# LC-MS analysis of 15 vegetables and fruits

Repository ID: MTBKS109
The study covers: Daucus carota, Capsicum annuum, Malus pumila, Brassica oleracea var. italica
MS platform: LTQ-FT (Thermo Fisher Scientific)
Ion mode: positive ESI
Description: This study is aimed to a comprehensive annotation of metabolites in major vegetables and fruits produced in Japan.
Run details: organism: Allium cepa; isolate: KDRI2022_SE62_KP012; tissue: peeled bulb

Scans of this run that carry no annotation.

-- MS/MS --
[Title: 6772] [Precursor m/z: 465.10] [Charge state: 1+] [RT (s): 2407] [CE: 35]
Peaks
	x=302.99, int=999

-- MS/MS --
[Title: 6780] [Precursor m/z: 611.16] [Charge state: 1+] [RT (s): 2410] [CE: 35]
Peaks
	x=287.08, int=487
	x=449.04, int=999

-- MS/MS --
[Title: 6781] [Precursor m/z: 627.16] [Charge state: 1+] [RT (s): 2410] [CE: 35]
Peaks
	x=303.06, int=608
	x=465.07, int=999

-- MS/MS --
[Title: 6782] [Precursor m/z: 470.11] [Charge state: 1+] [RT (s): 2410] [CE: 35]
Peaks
	x=340.08, int=57
	x=452.00, int=999

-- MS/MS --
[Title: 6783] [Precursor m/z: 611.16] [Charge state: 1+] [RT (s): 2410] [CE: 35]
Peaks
	x=287.05, int=437
	x=288.11, int=516
	x=449.21, int=577
	x=450.09, int=999

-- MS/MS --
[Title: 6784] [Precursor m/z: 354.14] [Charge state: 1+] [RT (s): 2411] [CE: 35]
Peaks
	x=149.88, int=223
	x=205.04, int=101
	x=249.06, int=42
	x=275.12, int=97
	x=281.08, int=599
	x=292.13, int=296
	x=293.13, int=189
	x=310.12, int=999
	x=336.10, int=51

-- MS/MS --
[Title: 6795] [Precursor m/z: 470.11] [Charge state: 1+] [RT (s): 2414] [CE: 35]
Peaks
	x=340.03, int=62
	x=452.00, int=999

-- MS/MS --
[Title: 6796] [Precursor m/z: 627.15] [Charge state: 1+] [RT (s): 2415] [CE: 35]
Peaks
	x=303.09, int=581
	x=465.05, int=999

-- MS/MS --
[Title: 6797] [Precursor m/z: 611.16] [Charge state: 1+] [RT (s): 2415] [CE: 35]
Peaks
	x=287.08, int=278
	x=288.02, int=344
	x=449.03, int=207
	x=450.16, int=999
	x=483.14, int=43
	x=594.40, int=46

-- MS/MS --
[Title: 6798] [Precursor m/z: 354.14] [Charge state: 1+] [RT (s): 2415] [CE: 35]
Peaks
	x=149.91, int=207
	x=205.09, int=79
	x=225.12, int=40
	x=275.17, int=82
	x=281.10, int=567
	x=292.10, int=246
	x=293.12, int=160
	x=310.15, int=999

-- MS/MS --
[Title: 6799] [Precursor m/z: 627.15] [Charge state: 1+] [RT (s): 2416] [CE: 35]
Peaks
	x=303.04, int=398
	x=304.09, int=298
	x=305.18, int=501
	x=465.05, int=251
	x=466.05, int=266
	x=467.18, int=999
	x=609.72, int=57

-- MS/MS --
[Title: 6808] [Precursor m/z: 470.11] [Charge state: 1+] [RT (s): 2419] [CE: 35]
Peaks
	x=340.09, int=50
	x=452.02, int=999

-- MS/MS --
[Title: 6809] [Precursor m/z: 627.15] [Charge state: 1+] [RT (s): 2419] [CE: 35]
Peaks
	x=303.07, int=618
	x=465.06, int=999

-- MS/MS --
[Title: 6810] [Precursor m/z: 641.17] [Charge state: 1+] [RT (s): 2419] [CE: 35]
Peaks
	x=317.06, int=999
	x=479.01, int=192

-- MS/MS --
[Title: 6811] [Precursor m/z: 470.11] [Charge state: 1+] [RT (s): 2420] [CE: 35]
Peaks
	x=452.89, int=999

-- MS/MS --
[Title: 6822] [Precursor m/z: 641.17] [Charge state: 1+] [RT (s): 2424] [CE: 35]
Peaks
	x=317.07, int=999
	x=461.05, int=53
	x=479.03, int=210

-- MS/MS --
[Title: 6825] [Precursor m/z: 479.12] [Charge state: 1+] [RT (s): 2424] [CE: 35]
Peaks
	x=317.05, int=999

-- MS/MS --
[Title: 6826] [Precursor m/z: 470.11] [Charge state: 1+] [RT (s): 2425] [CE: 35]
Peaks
	x=452.97, int=999

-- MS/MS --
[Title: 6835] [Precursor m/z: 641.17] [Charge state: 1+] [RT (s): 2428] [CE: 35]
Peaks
	x=317.07, int=999
	x=359.11, int=44
	x=461.16, int=58
	x=479.15, int=199

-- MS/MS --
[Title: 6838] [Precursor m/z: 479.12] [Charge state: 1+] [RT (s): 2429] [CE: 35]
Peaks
	x=317.08, int=999

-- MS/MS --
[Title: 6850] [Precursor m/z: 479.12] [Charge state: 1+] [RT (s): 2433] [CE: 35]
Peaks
	x=317.07, int=999

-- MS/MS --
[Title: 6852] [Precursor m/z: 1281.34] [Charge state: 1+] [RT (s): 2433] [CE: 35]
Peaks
	x=1155.39, int=999
	x=1237.03, int=249

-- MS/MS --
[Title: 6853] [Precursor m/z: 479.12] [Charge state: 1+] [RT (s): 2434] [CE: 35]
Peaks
	x=317.07, int=459
	x=318.12, int=999

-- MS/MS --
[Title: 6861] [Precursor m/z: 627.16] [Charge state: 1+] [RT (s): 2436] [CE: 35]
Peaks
	x=302.97, int=557
	x=304.03, int=490
	x=340.11, int=41
	x=367.26, int=45
	x=465.19, int=358
	x=466.10, int=999
	x=497.11, int=132
	x=539.04, int=48
	x=549.26, int=67
	x=558.22, int=42
	x=569.38, int=47
	x=600.41, int=84
	x=610.27, int=191
	x=613.24, int=102

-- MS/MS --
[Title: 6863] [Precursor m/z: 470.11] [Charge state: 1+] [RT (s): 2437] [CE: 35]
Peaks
	x=453.01, int=999

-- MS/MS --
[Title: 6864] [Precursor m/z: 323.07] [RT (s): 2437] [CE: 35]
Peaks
	x=104.89, int=53
	x=170.00, int=61
	x=193.95, int=999
	x=306.04, int=45

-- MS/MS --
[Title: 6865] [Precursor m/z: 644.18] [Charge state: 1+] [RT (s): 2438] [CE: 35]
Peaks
	x=262.11, int=108
	x=316.98, int=227
	x=318.06, int=575
	x=319.13, int=999
	x=320.17, int=430
	x=362.14, int=108
	x=481.36, int=270
	x=482.27, int=168
	x=546.09, int=120
	x=547.76, int=136
	x=578.26, int=121
	x=625.94, int=253
	x=633.74, int=315
	x=643.96, int=195

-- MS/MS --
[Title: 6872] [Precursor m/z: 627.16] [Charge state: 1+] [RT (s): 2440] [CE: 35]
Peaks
	x=303.13, int=604
	x=465.05, int=999

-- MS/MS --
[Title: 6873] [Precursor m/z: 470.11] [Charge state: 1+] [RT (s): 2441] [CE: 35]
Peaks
	x=452.08, int=999

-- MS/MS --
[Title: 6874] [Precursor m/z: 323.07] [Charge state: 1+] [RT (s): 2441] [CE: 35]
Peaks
	x=104.87, int=45
	x=170.04, int=52
	x=176.76, int=41
	x=193.94, int=999
	x=306.09, int=43

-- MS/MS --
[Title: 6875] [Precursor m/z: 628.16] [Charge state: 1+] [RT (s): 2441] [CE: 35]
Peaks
	x=303.10, int=351
	x=304.09, int=365
	x=465.05, int=304
	x=466.13, int=999
	x=497.08, int=80
	x=610.23, int=81

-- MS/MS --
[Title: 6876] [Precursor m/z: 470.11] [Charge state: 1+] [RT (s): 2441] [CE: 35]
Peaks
	x=453.99, int=999

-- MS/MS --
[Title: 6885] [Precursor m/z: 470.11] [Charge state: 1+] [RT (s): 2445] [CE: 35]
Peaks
	x=451.99, int=999

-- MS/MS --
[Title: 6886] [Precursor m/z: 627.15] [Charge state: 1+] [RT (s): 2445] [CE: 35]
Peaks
	x=303.10, int=551
	x=465.08, int=999

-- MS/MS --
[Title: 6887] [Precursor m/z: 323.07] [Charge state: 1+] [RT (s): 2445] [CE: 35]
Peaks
	x=104.77, int=41
	x=170.03, int=61
	x=193.93, int=999
	x=306.05, int=46

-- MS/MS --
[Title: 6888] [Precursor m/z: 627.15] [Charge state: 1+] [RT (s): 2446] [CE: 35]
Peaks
	x=303.08, int=654
	x=304.06, int=592
	x=465.15, int=453
	x=466.05, int=999
	x=497.29, int=87

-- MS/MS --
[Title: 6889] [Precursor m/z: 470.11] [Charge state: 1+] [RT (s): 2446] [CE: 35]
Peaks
	x=454.01, int=999

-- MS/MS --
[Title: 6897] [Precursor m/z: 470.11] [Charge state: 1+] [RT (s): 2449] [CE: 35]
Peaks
	x=380.12, int=45
	x=451.97, int=999

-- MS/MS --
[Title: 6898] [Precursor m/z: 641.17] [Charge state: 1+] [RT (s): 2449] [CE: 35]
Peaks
	x=317.08, int=999
	x=479.04, int=236

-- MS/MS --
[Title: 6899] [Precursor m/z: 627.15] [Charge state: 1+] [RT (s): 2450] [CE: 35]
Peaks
	x=303.07, int=591
	x=465.07, int=999
	x=497.06, int=58

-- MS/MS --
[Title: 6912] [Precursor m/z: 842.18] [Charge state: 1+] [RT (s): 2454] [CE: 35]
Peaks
	x=626.07, int=51
	x=638.07, int=389
	x=713.10, int=999
	x=767.05, int=196
	x=824.28, int=82

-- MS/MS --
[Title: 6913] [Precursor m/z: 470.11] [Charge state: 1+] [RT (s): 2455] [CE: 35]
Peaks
	x=382.04, int=63
	x=453.98, int=999

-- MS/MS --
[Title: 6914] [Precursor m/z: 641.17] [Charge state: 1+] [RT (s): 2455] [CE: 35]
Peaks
	x=317.17, int=787
	x=318.12, int=999
	x=337.03, int=53
	x=394.46, int=43
	x=406.38, int=50
	x=442.57, int=58
	x=461.98, int=76
	x=479.44, int=343
	x=480.26, int=271
	x=523.14, int=93
	x=577.61, int=88
	x=609.23, int=125
	x=614.55, int=41
	x=623.74, int=44

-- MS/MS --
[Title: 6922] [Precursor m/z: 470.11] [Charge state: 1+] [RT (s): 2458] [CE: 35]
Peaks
	x=452.17, int=386
	x=453.06, int=999

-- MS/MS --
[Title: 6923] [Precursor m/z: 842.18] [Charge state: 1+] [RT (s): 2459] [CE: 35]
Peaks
	x=626.09, int=52
	x=638.05, int=340
	x=713.13, int=999
	x=767.07, int=195
	x=824.29, int=77

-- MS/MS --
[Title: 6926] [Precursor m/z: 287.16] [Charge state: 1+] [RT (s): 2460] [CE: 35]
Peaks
	x=111.95, int=239
	x=157.98, int=999
	x=269.00, int=44
	x=270.13, int=154

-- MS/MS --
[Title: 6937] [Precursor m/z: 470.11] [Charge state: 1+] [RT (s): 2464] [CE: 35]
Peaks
	x=452.02, int=999
	x=453.02, int=619

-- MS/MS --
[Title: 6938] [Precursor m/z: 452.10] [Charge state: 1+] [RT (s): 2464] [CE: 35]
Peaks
	x=129.91, int=45
	x=211.01, int=999
	x=264.95, int=125
	x=322.97, int=159
	x=340.08, int=825

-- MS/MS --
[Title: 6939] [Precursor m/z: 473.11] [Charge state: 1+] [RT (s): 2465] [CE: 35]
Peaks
	x=454.98, int=999

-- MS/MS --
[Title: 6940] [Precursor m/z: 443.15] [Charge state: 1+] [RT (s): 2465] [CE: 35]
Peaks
	x=160.88, int=56
	x=192.97, int=190
	x=251.00, int=999

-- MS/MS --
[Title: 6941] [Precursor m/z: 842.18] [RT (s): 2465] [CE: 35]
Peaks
	x=638.16, int=378
	x=713.10, int=999
	x=767.05, int=188
	x=824.09, int=70

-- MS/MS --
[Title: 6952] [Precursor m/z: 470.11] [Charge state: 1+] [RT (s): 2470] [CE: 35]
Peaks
	x=451.97, int=999

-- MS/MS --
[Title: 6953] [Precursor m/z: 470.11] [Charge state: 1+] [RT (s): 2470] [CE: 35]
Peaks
	x=452.15, int=121
	x=453.04, int=999

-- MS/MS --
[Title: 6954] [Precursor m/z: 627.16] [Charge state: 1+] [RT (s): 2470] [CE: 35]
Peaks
	x=255.14, int=157
	x=272.16, int=85
	x=303.01, int=587
	x=465.07, int=999
	x=497.06, int=87
	x=498.20, int=50
	x=579.39, int=41
	x=591.39, int=45
	x=609.43, int=219

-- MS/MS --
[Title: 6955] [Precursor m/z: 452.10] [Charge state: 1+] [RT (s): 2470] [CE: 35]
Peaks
	x=129.92, int=59
	x=210.96, int=999
	x=264.97, int=147
	x=322.32, int=45
	x=323.04, int=184
	x=340.10, int=894

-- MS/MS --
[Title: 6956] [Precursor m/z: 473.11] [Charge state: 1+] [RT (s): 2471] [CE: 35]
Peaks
	x=454.93, int=999

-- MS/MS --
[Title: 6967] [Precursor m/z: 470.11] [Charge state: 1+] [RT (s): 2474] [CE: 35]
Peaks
	x=452.02, int=999

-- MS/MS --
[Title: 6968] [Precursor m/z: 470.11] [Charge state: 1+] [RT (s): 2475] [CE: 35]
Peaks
	x=453.91, int=999

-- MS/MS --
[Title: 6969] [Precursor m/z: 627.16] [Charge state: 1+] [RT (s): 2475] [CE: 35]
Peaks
	x=255.10, int=68
	x=303.13, int=595
	x=465.14, int=999
	x=609.45, int=104

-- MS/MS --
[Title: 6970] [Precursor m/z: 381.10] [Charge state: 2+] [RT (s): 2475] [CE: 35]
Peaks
	x=129.94, int=207
	x=161.98, int=179
	x=179.03, int=406
	x=219.03, int=733
	x=251.00, int=162
	x=308.17, int=418
	x=316.59, int=708
	x=343.56, int=313
	x=348.10, int=272
	x=372.55, int=155
	x=414.02, int=999
	x=415.11, int=153
	x=454.07, int=638
	x=632.12, int=189
